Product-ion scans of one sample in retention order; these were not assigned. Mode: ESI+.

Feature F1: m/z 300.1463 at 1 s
s [over 20%]: [166.2049 199.9064 225.0649 229.2791 264.2598 269.2975 282.3391 283.3138 284.0995]
m [5 to 20%]: [100.0849 108.9610 199.2078 236.2506]
w [up to 5%]: [215.0737]

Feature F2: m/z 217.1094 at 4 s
s [over 20%]: [155.1505 161.1980 173.0783 199.1084]
m [5 to 20%]: [128.9813 133.0055]
w [up to 5%]: [111.0598]

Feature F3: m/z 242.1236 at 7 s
s [over 20%]: [121.1583 124.0105 207.2576 216.0438 225.0779]
w [up to 5%]: [184.0015]

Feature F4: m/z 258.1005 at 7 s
s [over 20%]: [258.0972]
w [up to 5%]: [199.9921 245.2474 246.2557 252.1541]

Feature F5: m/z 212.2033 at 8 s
s [over 20%]: [86.1175 136.1216 194.2215]
m [5 to 20%]: [58.0564 124.0544 138.1164 153.0882 179.1760 179.9945]
w [up to 5%]: [111.0925]

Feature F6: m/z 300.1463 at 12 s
s [over 20%]: [268.7953 282.3061 283.3070]
m [5 to 20%]: [90.1265 125.1002 156.1968 198.1208 207.1772 211.2523]

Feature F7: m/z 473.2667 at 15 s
s [over 20%]: [166.1367 203.1585 208.2371 339.3532 354.9255 387.8974 413.1881 415.1750 429.1715 438.5271 454.2838 455.2849]
m [5 to 20%]: [179.0978 337.2572]

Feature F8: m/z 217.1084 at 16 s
s [over 20%]: [155.0621 173.1681 199.1544]
m [5 to 20%]: [111.1337]
w [up to 5%]: [128.9177 142.9866 158.0430]

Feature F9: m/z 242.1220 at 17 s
s [over 20%]: [242.1218]
w [up to 5%]: [92.9187 156.9019 202.8969 207.1402 235.7494]

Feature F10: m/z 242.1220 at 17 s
s [over 20%]: [157.0217 179.1620 183.0771 207.1873 224.1637]
m [5 to 20%]: [97.0688 126.0850 142.0720 156.1572 180.2341 206.1171 214.2045]
w [up to 5%]: [185.1370]

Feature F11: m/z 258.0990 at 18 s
s [over 20%]: [258.0972]
w [up to 5%]: [173.9575]

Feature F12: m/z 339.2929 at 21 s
s [over 20%]: [163.1936 265.2809 279.1988 321.3697 322.3919]
m [5 to 20%]: [81.0843 109.0841 121.0840 125.0566 149.1556 253.1418 267.1561 285.1806 303.2556]

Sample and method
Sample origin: Homo sapiens
Instrument: LTQ Orbitrap Velos
Sample: time: 48 h; treatment: viral protein orf9c plasmid; material: cells; strain: HEK293T
Project: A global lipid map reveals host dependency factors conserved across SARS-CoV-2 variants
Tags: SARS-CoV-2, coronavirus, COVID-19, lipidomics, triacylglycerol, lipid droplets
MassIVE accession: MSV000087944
